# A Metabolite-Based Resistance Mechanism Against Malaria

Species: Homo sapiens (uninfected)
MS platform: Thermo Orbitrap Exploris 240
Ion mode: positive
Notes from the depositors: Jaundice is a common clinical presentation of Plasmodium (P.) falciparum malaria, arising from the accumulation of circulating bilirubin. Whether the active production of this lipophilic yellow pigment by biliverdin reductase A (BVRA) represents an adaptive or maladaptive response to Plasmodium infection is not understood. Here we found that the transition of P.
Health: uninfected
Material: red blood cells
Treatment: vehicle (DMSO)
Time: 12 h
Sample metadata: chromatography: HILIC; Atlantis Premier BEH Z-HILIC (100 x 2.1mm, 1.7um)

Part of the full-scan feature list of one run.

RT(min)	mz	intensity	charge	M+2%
1.43	68.464	5.6e5	-	-
1.43	60.044	3.6e5	-	-
1.43	68.576	1.5e5	-	-
1.43	182.190	9.2e4	-	-
1.43	177.112	6.3e4	-	-
1.44	217.104	2.8e5	-	-
1.44	212.149	2.7e5	-	-
1.44	284.187	2.3e5	-	-
1.44	233.078	2.0e5	-	-
1.46	452.394	1.3e5	-	-
1.46	512.415	9.7e4	-	-
1.46	89.059	7.8e4	-	-
1.46	614.482	6.6e4	-	-
1.47	697.211	1.5e5	1	40
1.47	408.368	1.2e5	-	-
1.47	404.311	7.5e4	-	-
1.49	76.039	3.4e5	-	-
1.49	288.216	1.9e5	-	-
1.49	77.133	1.6e5	-	-
1.49	137.046	6.7e4	-	-
1.49	223.943	6.7e4	-	-
1.50	482.404	1.5e5	-	-
1.50	424.362	1.5e5	-	-
1.50	341.243	1.4e5	-	-
1.50	364.341	1.2e5	-	-
1.50	698.090	1.1e5	-	-
1.50	779.132	1.0e5	1	-
1.50	154.044	9.9e4	-	-
1.50	570.456	9.1e4	-	-
1.52	186.221	3.7e5	1	-
1.52	669.178	2.6e5	1	-
1.52	661.233	2.3e5	1	-
1.52	68.243	1.0e5	-	-
1.52	803.296	9.7e4	1	-
1.52	540.446	9.3e4	-	-
1.52	496.420	8.3e4	-	-
1.52	233.095	7.0e4	-	-
1.52	705.242	6.9e4	-	-
1.53	97.039	4.8e5	-	-
1.53	286.201	3.8e5	-	-
1.53	363.118	2.9e5	-	-
1.53	68.463	1.5e5	-	-
1.53	476.306	1.2e5	-	-
1.53	661.173	1.0e5	-	-
1.53	655.207	8.4e4	-	-
1.53	195.076	8.3e4	-	-
1.53	556.441	7.9e4	-	-
1.53	420.331	7.4e4	-	-
1.53	672.179	6.3e4	-	-
1.55	520.339	5.9e5	-	-
1.55	466.328	5.9e5	1	-
1.55	301.118	5.0e5	-	-
1.55	697.188	5.0e5	-	-
1.55	202.180	4.8e5	-	-
1.55	120.048	4.1e5	-	-
1.55	331.128	3.9e5	-	-
1.55	480.344	3.8e5	-	-
1.55	200.091	3.1e5	-	-
1.55	379.149	2.7e5	-	-
1.55	316.211	2.6e5	-	-
1.55	393.165	2.5e5	-	-
1.55	452.313	2.5e5	-	-
1.55	407.144	2.3e5	-	-
1.55	395.144	2.3e5	-	-
1.55	168.123	2.3e5	-	-
1.55	152.070	1.8e5	-	-
1.55	139.123	1.7e5	-	-
1.55	198.076	1.7e5	-	-
1.55	272.185	1.6e5	-	-
1.55	301.957	1.5e5	-	-
1.55	77.244	1.3e5	-	-
1.55	128.070	7.2e4	-	-
1.56	482.323	4.5e5	-	-
1.56	529.398	3.6e5	1	-
1.56	510.354	3.1e5	-	-
1.56	482.360	2.7e5	-	-
1.56	494.323	2.4e5	-	-
1.56	62.018	1.5e5	-	-
1.56	166.086	1.5e5	-	-
1.56	508.339	1.3e5	-	-
1.56	706.218	1.3e5	1	-
1.56	675.212	9.8e4	1	-
1.56	721.237	8.5e4	-	-
1.56	124.039	7.4e4	-	-
1.56	326.378	6.8e4	-	-
1.58	685.166	4.1e5	1	-
1.58	128.143	1.1e5	-	-
1.58	682.167	9.7e4	-	-
1.58	720.234	9.2e4	-	-
1.58	660.213	8.9e4	-	-
1.58	671.175	7.0e4	-	-
1.59	616.202	2.4e5	-	-
1.59	674.134	1.3e5	-	-
1.59	184.169	1.3e5	-	-
1.59	94.032	1.1e5	-	-
1.59	690.108	1.1e5	1	58
1.59	79.040	6.6e4	-	-
1.61	194.117	1.8e5	-	-
1.61	319.122	1.1e5	-	-
1.61	616.218	7.9e4	-	-
1.63	176.128	1.4e5	-	-
1.63	346.222	7.5e4	-	-
1.64	146.154	1.9e5	-	-
1.66	651.144	3.6e5	1	33
1.66	139.050	2.3e5	-	-
1.66	183.076	9.0e4	-	-
1.66	180.138	7.2e4	-	-
1.67	223.107	1.4e5	-	-
1.67	334.222	1.3e5	-	-
1.69	217.133	6.4e4	-	-
1.70	176.074	1.5e5	-	-
1.70	835.285	1.3e5	1	25
1.70	188.164	6.9e4	-	-
1.72	102.127	2.7e5	1	-
1.72	697.210	7.5e4	-	-
1.77	88.112	6.3e4	-	-
1.83	83.060	2.6e5	-	-
1.83	200.091	9.1e4	-	-
1.83	118.122	8.8e4	-	-
1.83	190.047	8.3e4	-	-
1.84	293.149	6.3e5	1	-
1.84	783.233	4.7e5	1	13
1.84	180.081	3.4e5	-	-
1.84	266.113	1.1e5	-	-
1.84	377.134	8.0e4	-	-
1.86	212.072	1.8e5	-	-
1.87	184.096	1.9e5	-	-
1.90	314.180	1.3e5	1	-
1.90	168.069	1.1e5	-	-
1.90	168.060	8.2e4	-	-
1.92	76.039	2.3e5	-	-
1.92	168.071	6.9e4	-	-
1.94	114.066	2.4e5	-	-
1.95	230.095	1.4e5	-	-
1.95	159.047	9.5e4	-	-
1.97	258.170	3.0e5	1	-
1.98	266.138	1.6e5	-	-
1.98	97.076	1.0e5	-	-
2.00	194.117	2.2e5	-	-
2.03	160.108	1.4e5	-	-
2.03	97.076	1.3e5	-	-
2.04	116.107	8.8e4	-	-
2.06	380.255	6.3e4	-	-
2.07	244.154	3.1e5	1	-
2.11	76.039	2.4e5	-	-
2.11	353.047	1.2e5	1	-
2.12	692.184	1.8e5	1	-
2.12	375.321	1.1e5	-	-
2.12	267.145	8.9e4	-	-
2.14	274.139	1.4e5	-	-
2.18	171.149	3.1e5	-	-
2.18	298.185	6.6e4	-	-
2.21	123.055	2.1e5	-	-
2.21	100.112	1.3e5	-	-
2.21	246.097	6.7e4	-	-
2.23	152.070	1.5e5	-	-
2.24	120.065	1.4e5	-	-
2.24	348.107	6.8e4	-	-
2.26	347.123	2.5e5	1	-
2.26	194.117	2.3e5	-	-
2.29	76.039	2.3e5	-	-
2.29	242.175	7.3e4	-	-
2.29	393.338	6.3e4	-	-
2.32	281.105	3.0e5	1	31
2.37	377.145	7.5e4	1	-
2.41	192.159	7.7e4	-	-
2.43	171.149	2.9e5	-	-
2.45	208.133	2.3e5	-	-
2.46	181.083	2.3e5	-	-
2.49	138.043	3.4e5	-	-
2.49	194.117	2.1e5	-	-
2.51	200.085	2.7e5	1	8
2.51	181.009	7.6e4	-	-
2.51	196.983	7.2e4	-	-
2.52	61.048	1.8e5	-	-
2.54	83.060	3.4e5	-	-
2.54	231.084	6.3e4	-	-
2.55	195.122	4.5e5	-	-
2.55	134.117	4.4e5	-	-
2.55	265.118	1.3e5	-	-
2.55	137.039	1.1e5	-	-
2.57	137.042	4.1e5	-	-
2.57	258.953	2.1e5	-	-
2.58	195.099	1.4e5	-	-
2.58	311.040	1.3e5	-	-
2.58	290.196	7.5e4	-	-
2.60	137.042	5.6e5	-	-
2.60	375.009	1.0e5	-	-
2.62	76.039	2.4e5	-	-
2.62	465.042	8.6e4	-	-
2.62	137.035	7.5e4	-	-
2.63	355.063	6.4e5	-	-
2.63	251.139	4.0e5	-	-
2.63	160.031	2.5e5	-	-
2.63	296.069	2.0e5	-	-
2.63	137.053	7.7e4	-	-
2.65	274.081	1.1e5	-	-
2.65	466.302	6.5e4	-	-
2.66	307.122	8.0e4	-	-
2.68	356.066	1.5e5	-	-
2.69	94.065	4.7e5	-	-
2.69	76.039	2.3e5	-	-
2.69	137.051	9.6e4	-	-
2.69	160.025	7.5e4	-	-
2.69	252.142	6.6e4	-	-
2.71	162.129	7.9e4	-	-
2.72	337.132	4.0e5	1	6
2.72	158.154	1.2e5	-	-
2.72	118.061	9.9e4	-	-
2.72	137.052	9.5e4	-	-
2.72	452.321	6.5e4	-	-
2.74	94.065	5.9e5	1	-
2.74	171.149	2.5e5	-	-
2.74	274.927	1.1e5	-	-
2.74	192.105	8.5e4	-	-
2.75	160.114	6.9e4	-	-
2.77	226.101	3.7e5	1	-
2.82	68.464	2.2e5	-	-
2.83	130.159	2.4e5	-	-
2.85	172.133	2.3e5	-	-
2.86	214.118	8.1e4	-	-
2.86	163.123	7.8e4	-	-
2.88	651.144	2.4e5	1	30
2.89	76.039	2.4e5	-	-
2.89	273.138	1.2e5	-	-
2.94	172.133	2.6e5	-	-
2.94	263.147	6.5e4	-	-
2.96	200.085	3.5e5	1	5
2.96	123.055	2.4e5	-	-
2.96	167.092	1.5e5	-	-
2.96	246.187	9.3e4	-	-
2.99	194.117	1.8e5	-	-
3.00	247.135	2.2e5	-	-
3.03	114.066	3.8e5	-	-
3.05	245.128	2.1e5	-	-
3.05	862.312	1.5e5	1	22
3.05	293.149	7.1e4	-	-
3.06	111.091	2.8e5	-	-
3.06	276.180	2.7e5	1	-
3.06	493.280	9.3e4	1	-
3.08	248.141	2.4e5	-	-
3.08	269.126	2.2e5	1	-
3.08	76.039	1.8e5	-	-
3.08	285.120	1.6e5	-	-
3.08	201.138	1.6e5	1	-
3.08	285.100	1.3e5	1	-
3.08	61.786	6.6e4	-	-
3.10	84.081	1.7e5	-	-
3.10	264.136	6.5e4	-	-
3.11	247.136	2.4e5	-	-
3.11	194.117	1.8e5	-	-
3.11	218.147	1.8e5	-	-
3.11	247.154	1.6e5	-	-
3.11	684.163	8.7e4	1	-
3.11	247.157	7.7e4	-	-
3.11	321.192	7.0e4	-	-
3.13	218.131	3.5e5	-	-
3.13	305.197	2.0e5	1	-
3.13	291.181	7.5e4	-	-
3.14	190.107	2.0e5	-	-
3.14	218.130	1.5e5	-	-
3.16	184.985	2.9e5	-	-
3.16	76.039	2.5e5	-	-
3.16	174.149	1.1e5	-	-
3.16	301.094	9.5e4	-	-
3.16	261.123	6.9e4	-	-
3.17	360.202	1.1e5	-	-
3.17	218.127	7.8e4	1	-
3.19	375.321	1.1e5	-	-
3.19	265.146	8.3e4	-	-
3.20	130.159	2.3e5	-	-
3.20	219.136	2.1e5	-	-
3.20	240.102	1.3e5	-	-
3.20	707.239	6.5e4	-	-
3.22	61.048	1.8e5	-	-
3.23	85.028	8.5e4	-	-
3.25	218.149	8.9e4	-	-
3.25	218.152	6.5e4	-	-
3.27	218.132	3.9e5	-	-
3.27	218.144	3.5e5	-	-
3.28	194.117	1.9e5	-	-
3.28	185.128	1.2e5	-	-
3.30	171.149	3.0e5	-	-
3.31	104.107	6.0e5	-	-
3.31	61.084	1.1e5	-	-
3.33	83.060	2.6e5	-	-
3.36	130.159	2.3e5	-	-
3.36	194.117	1.8e5	-	-
3.37	60.081	4.9e5	-	-
3.37	195.122	4.8e5	-	-
3.40	148.114	2.1e5	-	-
3.42	191.110	8.9e4	-	-
3.45	708.510	1.0e5	-	-
3.46	123.055	2.1e5	1	-
3.48	194.117	1.4e5	-	-
3.50	224.164	8.4e4	-	-
3.53	104.104	5.2e5	-	-
3.56	104.092	1.2e5	-	-
3.56	104.121	1.2e5	-	-
3.57	147.117	2.1e5	-	-
3.59	279.133	1.4e5	1	-
3.59	231.170	6.5e4	-	-
3.60	184.985	2.6e5	1	-
3.70	105.104	4.9e5	1	-
3.70	207.206	1.2e5	-	-
3.70	243.183	7.5e4	-	-
3.74	276.101	8.4e4	-	-
3.77	284.206	1.5e5	-	-
3.77	146.117	7.4e4	-	-
3.79	130.097	9.4e4	-	-
3.82	160.133	5.6e5	-	-
3.82	194.117	1.1e5	-	-
3.91	76.039	2.2e5	-	-
3.91	214.143	1.7e5	1	-
3.94	160.128	8.6e4	-	-
3.96	113.107	1.3e5	-	-
3.99	171.149	2.5e5	-	-
3.99	160.129	1.1e5	-	-
3.99	708.510	8.8e4	1	-
4.01	237.046	9.8e4	-	-
4.01	174.149	8.3e4	-	-
4.04	101.059	2.6e5	-	-
4.04	194.117	1.7e5	-	-
4.04	206.121	1.3e5	1	-
4.05	292.096	8.4e4	-	-
4.05	75.055	7.1e4	-	-
4.07	184.985	2.3e5	-	-
4.07	130.159	2.1e5	1	-
4.08	281.149	1.4e5	-	-
4.10	198.149	8.3e4	-	-
4.11	118.086	2.6e5	-	-
4.16	388.316	8.0e4	-	-
4.18	263.139	2.1e5	1	-
4.18	307.043	2.1e5	1	9
4.18	287.154	9.4e4	-	-
4.18	259.123	8.1e4	-	-
4.19	269.088	6.2e5	1	-
4.19	651.144	1.6e5	1	36
4.19	201.975	1.6e5	-	-
4.19	393.338	1.5e5	-	-
4.19	313.125	1.4e5	1	-
4.21	374.301	3.3e5	1	-
4.21	118.086	3.0e5	-	-
4.21	228.195	2.2e5	1	-
4.21	146.980	8.5e4	-	-
4.21	203.971	7.3e4	-	-
4.22	375.321	2.6e5	1	-
4.22	291.070	2.5e5	-	-
4.22	152.118	9.8e4	-	-
4.24	160.137	1.1e5	1	-
4.27	273.138	1.6e5	1	-
4.42	160.129	9.2e4	-	-
4.47	60.044	6.5e5	-	-
4.47	104.107	6.2e5	-	-
4.47	111.091	2.8e5	-	-
4.47	194.117	2.0e5	-	-
4.47	365.127	1.6e5	-	-
4.47	160.129	6.9e4	-	-
4.49	171.149	2.7e5	-	-
4.49	184.108	9.9e4	-	-
4.50	111.055	6.5e4	-	-
4.52	132.102	6.6e5	-	-
4.52	120.081	1.7e5	-	-
4.52	260.124	1.3e5	1	-
4.53	172.106	5.4e5	-	-
4.53	204.116	8.7e4	-	-
4.55	195.122	4.4e5	-	-
4.56	194.117	1.8e5	-	-
4.59	118.086	3.2e5	-	-
4.61	707.490	8.6e4	-	-
4.63	60.044	5.7e5	-	-
4.63	100.112	1.3e5	-	-
4.64	172.133	2.6e5	-	-
4.66	192.123	5.5e5	-	-
4.66	706.219	6.8e4	-	-
4.69	166.080	7.8e4	-	-
4.70	139.119	2.7e5	-	-
4.72	382.179	1.1e5	-	-
4.73	188.128	1.6e5	1	-
4.75	246.090	3.9e5	1	8
4.76	205.120	3.1e5	-	-
4.78	106.086	4.5e5	-	-
4.78	90.055	1.4e5	-	-
4.78	186.981	1.4e5	-	-
4.78	100.112	1.1e5	-	-
4.80	787.274	1.4e5	1	-
4.80	122.096	1.3e5	-	-
4.80	120.102	1.1e5	-	-
4.81	205.120	4.5e5	-	-
4.81	336.310	8.2e4	-	-
4.81	268.011	6.9e4	-	-
4.83	152.056	5.0e5	-	-
4.83	174.038	4.6e5	-	-
4.83	204.113	4.0e5	-	-
4.83	302.116	3.2e5	1	-
4.83	281.149	2.8e5	-	-
4.84	60.044	5.5e5	-	-
4.84	131.049	1.1e5	-	-
4.86	195.122	3.7e5	-	-
4.86	114.066	2.7e5	-	-
